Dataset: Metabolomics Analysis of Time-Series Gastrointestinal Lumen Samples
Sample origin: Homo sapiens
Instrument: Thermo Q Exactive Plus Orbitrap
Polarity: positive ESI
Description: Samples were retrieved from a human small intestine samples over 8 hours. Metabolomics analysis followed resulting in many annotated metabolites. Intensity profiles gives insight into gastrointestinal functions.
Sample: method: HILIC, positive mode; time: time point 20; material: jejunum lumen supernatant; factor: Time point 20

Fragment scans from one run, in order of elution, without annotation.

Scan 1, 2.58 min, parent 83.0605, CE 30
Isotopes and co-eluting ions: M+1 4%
* 56.0498 2
* 83.0605 100

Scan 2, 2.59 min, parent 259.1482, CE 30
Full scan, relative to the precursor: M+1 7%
* 51.7129 89
* 54.2316 74
* 77.8994 89
* 122.6343 89
* 147.4080 98
* 176.7933 100

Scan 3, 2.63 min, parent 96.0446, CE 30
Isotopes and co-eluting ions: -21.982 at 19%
* 79.0418 26
* 96.0446 100

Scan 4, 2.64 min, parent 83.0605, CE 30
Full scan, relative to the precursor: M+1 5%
* 56.0499 2
* 83.0605 100

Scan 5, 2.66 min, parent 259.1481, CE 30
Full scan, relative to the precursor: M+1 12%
* 59.1467 78
* 90.4651 85
* 203.1455 90
* 229.1239 100

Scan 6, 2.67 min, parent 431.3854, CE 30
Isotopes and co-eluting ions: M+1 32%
* 71.0500 38
* 81.0702 100
* 83.0851 45
* 93.0698 46
* 95.0860 59
* 122.9090 42
* 175.1494 61
* 228.1962 60
* 320.0843 44

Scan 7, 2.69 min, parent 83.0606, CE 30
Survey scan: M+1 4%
* 56.0499 2
* 83.0606 100

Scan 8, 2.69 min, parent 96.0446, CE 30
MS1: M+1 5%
* 79.0418 27
* 96.0446 100

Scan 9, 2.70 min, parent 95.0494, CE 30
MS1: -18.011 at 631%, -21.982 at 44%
* 67.0543 35
* 95.0493 100

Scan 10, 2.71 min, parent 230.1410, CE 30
* 77.9257 1
* 124.0870 3
* 148.0871 2
* 165.9599 1
* 230.1407 100

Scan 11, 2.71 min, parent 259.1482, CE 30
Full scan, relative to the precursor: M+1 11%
* 68.4204 46
* 76.6448 53
* 114.6984 54
* 199.5581 100

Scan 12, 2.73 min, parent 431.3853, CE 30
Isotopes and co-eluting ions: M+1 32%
* 67.0543 58
* 81.0700 100
* 95.0855 64
* 137.8261 51
* 173.1331 54
* 200.1310 80
* 200.1481 66
* 228.1972 53

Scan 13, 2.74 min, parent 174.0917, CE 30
* 95.0909 1
* 149.9111 1
* 174.0919 100

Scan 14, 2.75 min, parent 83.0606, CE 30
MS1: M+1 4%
* 56.0499 2
* 83.0606 100

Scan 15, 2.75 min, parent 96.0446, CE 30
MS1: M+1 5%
* 79.0418 28
* 96.0446 100

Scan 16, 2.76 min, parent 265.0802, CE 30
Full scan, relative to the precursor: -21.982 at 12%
* 91.2170 5
* 121.7684 5
* 149.0326 69
* 189.5159 6
* 265.0805 100

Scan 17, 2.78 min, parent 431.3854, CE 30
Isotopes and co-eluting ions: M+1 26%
* 67.0544 81
* 70.0174 50
* 81.0700 85
* 83.0855 75
* 95.0860 100
* 97.1014 47
* 173.1323 50
* 176.1520 40
* 200.1444 87
* 228.1973 71

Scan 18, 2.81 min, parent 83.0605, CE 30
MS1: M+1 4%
* 56.0499 2
* 83.0605 100

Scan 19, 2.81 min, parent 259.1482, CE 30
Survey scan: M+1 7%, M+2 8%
* 58.7701 84
* 59.9132 83
* 71.5232 87
* 73.1107 92
* 76.3984 89
* 76.4715 100
* 97.9698 92
* 250.0112 88

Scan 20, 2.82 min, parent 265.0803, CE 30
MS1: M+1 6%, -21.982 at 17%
* 139.0365 4
* 149.0325 53
* 265.0804 100

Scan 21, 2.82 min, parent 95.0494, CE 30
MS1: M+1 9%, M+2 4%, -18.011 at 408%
* 67.0546 28
* 95.0494 100

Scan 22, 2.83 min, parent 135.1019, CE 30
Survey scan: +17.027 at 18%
* 123.1733 100

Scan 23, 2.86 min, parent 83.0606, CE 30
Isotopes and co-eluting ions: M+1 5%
* 56.0499 2
* 83.0605 100

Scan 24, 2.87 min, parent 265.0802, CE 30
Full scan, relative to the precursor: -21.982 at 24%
* 51.4214 4
* 53.3065 4
* 67.1832 4
* 69.1390 4
* 91.4708 5
* 112.4519 4
* 149.0329 51
* 153.5719 5
* 213.3161 5
* 265.0809 100

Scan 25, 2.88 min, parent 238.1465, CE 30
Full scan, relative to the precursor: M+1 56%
* 63.9655 94
* 71.2333 100
* 156.0333 95

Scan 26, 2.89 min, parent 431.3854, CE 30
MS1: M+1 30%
* 81.0700 55
* 83.0855 38
* 85.9856 28
* 95.0853 41
* 197.1392 100
* 208.9555 33
* 300.2820 32
* 351.1799 29

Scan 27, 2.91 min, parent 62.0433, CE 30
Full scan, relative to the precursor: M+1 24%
* 62.0371 66
* 62.0433 100

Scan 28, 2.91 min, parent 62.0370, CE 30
* 62.0371 57
* 62.0433 100

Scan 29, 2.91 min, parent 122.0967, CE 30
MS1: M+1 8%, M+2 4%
* 79.0547 1
* 122.0967 100

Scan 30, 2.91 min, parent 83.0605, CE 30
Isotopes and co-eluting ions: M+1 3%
* 56.0499 2
* 83.0605 100

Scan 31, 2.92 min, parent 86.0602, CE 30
* 86.0603 100
* 86.0967 10

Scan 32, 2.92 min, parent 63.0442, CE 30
* 59.4219 2
* 61.2895 2
* 63.0442 100

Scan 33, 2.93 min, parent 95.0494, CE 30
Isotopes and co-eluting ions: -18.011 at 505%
* 67.0545 52
* 95.0491 100

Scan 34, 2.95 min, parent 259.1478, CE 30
* 57.1883 74
* 63.7045 78
* 91.2888 100

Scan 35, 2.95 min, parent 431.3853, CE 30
* 61.3221 95
* 77.6901 91
* 84.4756 81
* 98.6432 100
* 127.3298 85
* 252.9371 92
* 302.2458 89

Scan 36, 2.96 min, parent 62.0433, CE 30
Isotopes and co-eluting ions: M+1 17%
* 62.0371 67
* 62.0433 100

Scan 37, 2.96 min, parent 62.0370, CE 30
* 62.0371 67
* 62.0432 100

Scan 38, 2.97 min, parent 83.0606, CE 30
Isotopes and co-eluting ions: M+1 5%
* 56.0499 2
* 83.0606 100

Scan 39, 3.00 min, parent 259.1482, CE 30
* 50.4377 88
* 61.4982 74
* 64.4108 87
* 77.3058 71
* 109.7335 75
* 126.6024 100

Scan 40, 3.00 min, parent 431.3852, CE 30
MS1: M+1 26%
* 83.1223 24
* 148.7794 26
* 198.1399 34
* 198.1591 100
* 218.5305 27
* 228.1981 30

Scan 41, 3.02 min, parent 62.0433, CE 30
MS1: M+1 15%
* 58.6132 3
* 60.5420 2
* 62.0432 100

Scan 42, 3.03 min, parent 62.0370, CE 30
* 62.0371 73
* 62.0433 100

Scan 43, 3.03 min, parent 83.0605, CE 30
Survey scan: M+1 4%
* 56.0499 2
* 83.0606 100

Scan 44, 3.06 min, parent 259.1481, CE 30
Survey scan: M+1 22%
* 138.0637 87
* 149.9012 100
* 234.3991 96

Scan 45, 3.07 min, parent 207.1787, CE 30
* 103.0392 54
* 165.1139 20
* 165.1317 31
* 207.1787 100

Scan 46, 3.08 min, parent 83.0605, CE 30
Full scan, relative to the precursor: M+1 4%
* 56.0499 2
* 83.0605 100

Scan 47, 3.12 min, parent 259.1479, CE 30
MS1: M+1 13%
* 73.7672 77
* 110.4906 68
* 120.7133 76
* 178.2826 70
* 202.6454 100

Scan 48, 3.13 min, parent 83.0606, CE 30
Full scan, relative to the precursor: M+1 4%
* 56.0499 2
* 83.0606 100

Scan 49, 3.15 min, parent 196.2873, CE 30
* 81.0701 76
* 84.0446 100
* 95.0857 83

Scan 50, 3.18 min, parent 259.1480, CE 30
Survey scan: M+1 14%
* 93.8699 90
* 185.9342 87
* 202.8582 100
* 246.1143 86

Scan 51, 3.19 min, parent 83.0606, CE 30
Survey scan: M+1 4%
* 56.0499 2
* 83.0605 100

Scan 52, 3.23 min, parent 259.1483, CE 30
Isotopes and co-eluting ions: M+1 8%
* 57.9073 95
* 82.9993 92
* 106.0306 97
* 151.8795 100

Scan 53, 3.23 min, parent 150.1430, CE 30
* 60.0811 9
* 91.0694 100
* 150.1430 26

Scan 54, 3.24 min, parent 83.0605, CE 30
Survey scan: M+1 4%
* 56.0498 2
* 83.0605 100

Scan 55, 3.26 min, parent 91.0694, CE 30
* 50.4344 2
* 54.5969 2
* 58.7473 2
* 60.0579 2
* 83.3490 2
* 91.0693 100

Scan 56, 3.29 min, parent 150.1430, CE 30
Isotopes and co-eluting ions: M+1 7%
* 60.0811 8
* 91.0694 100
* 150.1431 27

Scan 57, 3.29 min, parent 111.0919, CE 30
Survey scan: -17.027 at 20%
* 70.0653 24
* 111.0920 100

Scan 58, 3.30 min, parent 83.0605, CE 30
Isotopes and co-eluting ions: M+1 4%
* 56.0499 2
* 83.0605 100

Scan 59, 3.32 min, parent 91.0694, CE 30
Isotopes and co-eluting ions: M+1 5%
* 91.0694 100

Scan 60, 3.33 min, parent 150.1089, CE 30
* 60.0811 8
* 91.0693 100

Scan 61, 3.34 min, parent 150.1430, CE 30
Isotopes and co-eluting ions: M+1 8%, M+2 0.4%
* 60.0811 9
* 91.0694 100
* 150.1430 27

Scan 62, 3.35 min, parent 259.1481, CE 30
* 54.0792 72
* 101.8779 85
* 121.8379 91
* 192.2425 86
* 208.8972 88
* 223.0587 78
* 234.1224 100

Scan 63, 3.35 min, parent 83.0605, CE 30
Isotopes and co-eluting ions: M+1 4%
* 56.0499 2
* 83.0605 100

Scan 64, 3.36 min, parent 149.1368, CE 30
* 90.0630 100
* 91.0697 22
* 91.9129 10
* 105.0336 20
* 121.0293 13

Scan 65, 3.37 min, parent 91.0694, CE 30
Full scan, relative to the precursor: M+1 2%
* 91.0694 100

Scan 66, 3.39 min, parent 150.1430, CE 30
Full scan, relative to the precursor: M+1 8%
* 60.0811 9
* 91.0694 100
* 150.1431 27

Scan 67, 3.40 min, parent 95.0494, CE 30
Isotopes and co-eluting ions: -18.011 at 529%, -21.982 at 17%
* 67.0545 33
* 95.0493 100

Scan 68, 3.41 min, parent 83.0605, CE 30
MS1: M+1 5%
* 56.0498 2
* 83.0605 100

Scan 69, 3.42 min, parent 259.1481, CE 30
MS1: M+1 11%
* 117.0304 79
* 162.7608 100
* 169.7901 86
* 171.6727 97
* 205.0377 85

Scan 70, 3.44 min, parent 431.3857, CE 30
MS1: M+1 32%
* 60.0812 13
* 81.0699 2
* 85.0286 100
* 95.0854 4
* 372.3192 6

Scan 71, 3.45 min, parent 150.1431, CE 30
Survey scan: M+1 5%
* 60.0811 8
* 91.0694 100
* 150.1431 27

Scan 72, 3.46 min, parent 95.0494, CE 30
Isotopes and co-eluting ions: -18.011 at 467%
* 67.0546 26
* 95.0496 100

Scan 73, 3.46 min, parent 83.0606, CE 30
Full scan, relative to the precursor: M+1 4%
* 56.0499 2
* 83.0605 100

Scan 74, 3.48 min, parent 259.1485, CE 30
* 67.9798 18
* 86.0965 100
* 86.9028 16
* 146.1176 20

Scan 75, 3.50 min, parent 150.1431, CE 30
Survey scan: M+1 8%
* 60.0811 8
* 91.0694 100
* 150.1431 29

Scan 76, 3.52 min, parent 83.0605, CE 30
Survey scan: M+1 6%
* 56.0499 2
* 83.0606 100

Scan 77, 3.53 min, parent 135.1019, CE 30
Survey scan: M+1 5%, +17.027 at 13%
* 56.9073 99
* 68.8156 100

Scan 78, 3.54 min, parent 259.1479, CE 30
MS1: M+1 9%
* 86.0967 100
* 109.7101 21
* 114.0920 32

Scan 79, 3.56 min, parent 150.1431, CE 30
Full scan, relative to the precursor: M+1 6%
* 60.0811 8
* 91.0694 100
* 150.1430 27

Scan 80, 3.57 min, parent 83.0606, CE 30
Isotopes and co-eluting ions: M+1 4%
* 56.0499 2
* 83.0605 100

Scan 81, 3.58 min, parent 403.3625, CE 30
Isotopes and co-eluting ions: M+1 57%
* 60.0811 12
* 85.0286 100
* 344.2878 8
* 403.3619 74

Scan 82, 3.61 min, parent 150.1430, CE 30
* 60.0811 8
* 91.0694 100
* 150.1426 26

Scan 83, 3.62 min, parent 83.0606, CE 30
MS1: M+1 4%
* 56.0499 2
* 83.0605 100

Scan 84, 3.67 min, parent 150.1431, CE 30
* 60.0811 8
* 91.0694 100
* 150.1428 26

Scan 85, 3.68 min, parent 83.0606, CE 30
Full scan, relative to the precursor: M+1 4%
* 56.0499 2
* 83.0606 100

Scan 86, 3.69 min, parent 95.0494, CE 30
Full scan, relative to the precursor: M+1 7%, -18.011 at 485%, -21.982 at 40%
* 67.0547 19
* 95.0494 100

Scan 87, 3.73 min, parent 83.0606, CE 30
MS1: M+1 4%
* 56.0499 2
* 83.0605 100

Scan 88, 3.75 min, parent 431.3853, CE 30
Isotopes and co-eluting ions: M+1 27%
* 81.0703 59
* 85.0288 100
* 95.0856 57
* 107.0864 34
* 109.1014 38
* 145.1016 35
* 175.1501 30
* 228.1964 30
* 398.1863 30
* 413.3036 41

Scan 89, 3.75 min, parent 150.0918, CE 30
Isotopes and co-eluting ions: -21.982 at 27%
* 60.0809 1
* 91.0693 34
* 107.0735 11
* 150.0918 100

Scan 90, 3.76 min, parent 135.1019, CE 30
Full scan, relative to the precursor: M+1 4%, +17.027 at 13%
* 55.3622 100

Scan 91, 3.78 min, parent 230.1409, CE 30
* 108.9085 1
* 124.0874 4
* 230.1406 100

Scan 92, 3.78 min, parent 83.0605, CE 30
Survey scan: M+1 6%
* 56.0498 2
* 83.0605 100

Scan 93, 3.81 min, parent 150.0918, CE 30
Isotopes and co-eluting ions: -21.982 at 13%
* 60.0811 2
* 91.0695 30
* 106.0373 1
* 107.0732 12
* 150.0918 100

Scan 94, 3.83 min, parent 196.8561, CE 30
* 197.1296 1
* 197.1735 100
* 197.2159 1

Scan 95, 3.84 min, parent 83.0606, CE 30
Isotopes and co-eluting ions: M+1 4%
* 56.0499 2
* 83.0605 100

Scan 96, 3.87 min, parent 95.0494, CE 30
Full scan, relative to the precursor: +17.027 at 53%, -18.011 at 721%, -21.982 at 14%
* 67.0543 23
* 95.0496 100

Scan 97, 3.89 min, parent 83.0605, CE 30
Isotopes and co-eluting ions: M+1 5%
* 56.0499 2
* 83.0606 100

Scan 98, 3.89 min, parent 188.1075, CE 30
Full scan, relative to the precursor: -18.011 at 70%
* 174.0844 1
* 188.1075 100

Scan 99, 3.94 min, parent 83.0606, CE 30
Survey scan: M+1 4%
* 56.0499 2
* 83.0606 100

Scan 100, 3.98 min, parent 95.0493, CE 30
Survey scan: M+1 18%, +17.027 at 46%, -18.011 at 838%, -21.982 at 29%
* 67.0545 44
* 95.0494 100

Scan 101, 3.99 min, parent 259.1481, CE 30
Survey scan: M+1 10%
* 51.2917 80
* 57.3462 87
* 59.6897 87
* 61.2553 96
* 116.7115 82
* 124.3324 100

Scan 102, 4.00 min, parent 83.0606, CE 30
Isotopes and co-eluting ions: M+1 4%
* 56.0499 2
* 83.0605 100

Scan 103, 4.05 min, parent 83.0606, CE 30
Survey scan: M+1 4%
* 56.0499 2
* 83.0605 100

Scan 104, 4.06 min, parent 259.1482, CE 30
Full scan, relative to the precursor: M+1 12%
* 76.8679 99
* 77.2761 100
* 86.6510 86
* 87.6542 86
* 137.4680 90
* 163.5257 89

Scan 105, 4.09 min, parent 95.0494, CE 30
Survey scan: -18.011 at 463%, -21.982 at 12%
* 67.0543 26
* 95.0495 100

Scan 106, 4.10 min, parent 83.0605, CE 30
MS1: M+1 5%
* 56.0499 2
* 83.0605 100

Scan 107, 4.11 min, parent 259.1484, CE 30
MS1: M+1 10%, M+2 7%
* 58.7078 80
* 67.4937 94
* 73.7696 80
* 84.2135 82
* 132.7798 83
* 197.2898 100
* 237.8665 86
* 255.8903 93

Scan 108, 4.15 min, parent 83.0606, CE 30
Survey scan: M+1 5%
* 56.0499 2
* 83.0606 100

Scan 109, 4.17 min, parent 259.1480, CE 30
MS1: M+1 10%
* 51.8706 100
* 51.9397 92
* 56.6255 83
* 71.0384 75
* 76.0426 74
* 101.2863 84
* 108.3339 83
* 130.5935 94

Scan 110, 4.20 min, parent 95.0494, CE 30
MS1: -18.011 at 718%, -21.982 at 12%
* 67.0545 61
* 95.0491 100

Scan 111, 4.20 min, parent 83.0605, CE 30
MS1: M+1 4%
* 56.0499 2
* 83.0606 100

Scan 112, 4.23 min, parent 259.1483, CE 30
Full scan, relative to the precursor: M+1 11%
* 66.9230 85
* 77.9113 100
* 85.0542 86
* 104.0724 85
* 110.8707 91
* 113.8442 93
* 130.1094 89
* 165.0308 93
* 246.0175 93
* 255.0200 92

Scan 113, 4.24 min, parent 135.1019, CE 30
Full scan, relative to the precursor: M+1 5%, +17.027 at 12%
* 55.0613 60
* 73.0648 100
* 92.8854 65

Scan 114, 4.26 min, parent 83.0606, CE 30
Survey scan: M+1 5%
* 56.0499 2
* 83.0605 100

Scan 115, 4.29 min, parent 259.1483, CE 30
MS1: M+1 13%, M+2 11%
* 65.4239 81
* 102.7119 100
* 137.7835 84

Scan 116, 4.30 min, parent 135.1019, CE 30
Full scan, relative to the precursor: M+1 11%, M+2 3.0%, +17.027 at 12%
* 60.8366 78
* 61.2533 73
* 73.0650 95
* 79.9428 78
* 84.2640 76
* 93.3916 97
* 95.7684 100

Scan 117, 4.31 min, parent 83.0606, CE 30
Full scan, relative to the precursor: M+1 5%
* 56.0499 2
* 83.0605 100

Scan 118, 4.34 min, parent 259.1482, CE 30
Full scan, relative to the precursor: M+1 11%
* 62.6978 78
* 90.3503 76
* 104.7734 75
* 245.0160 100
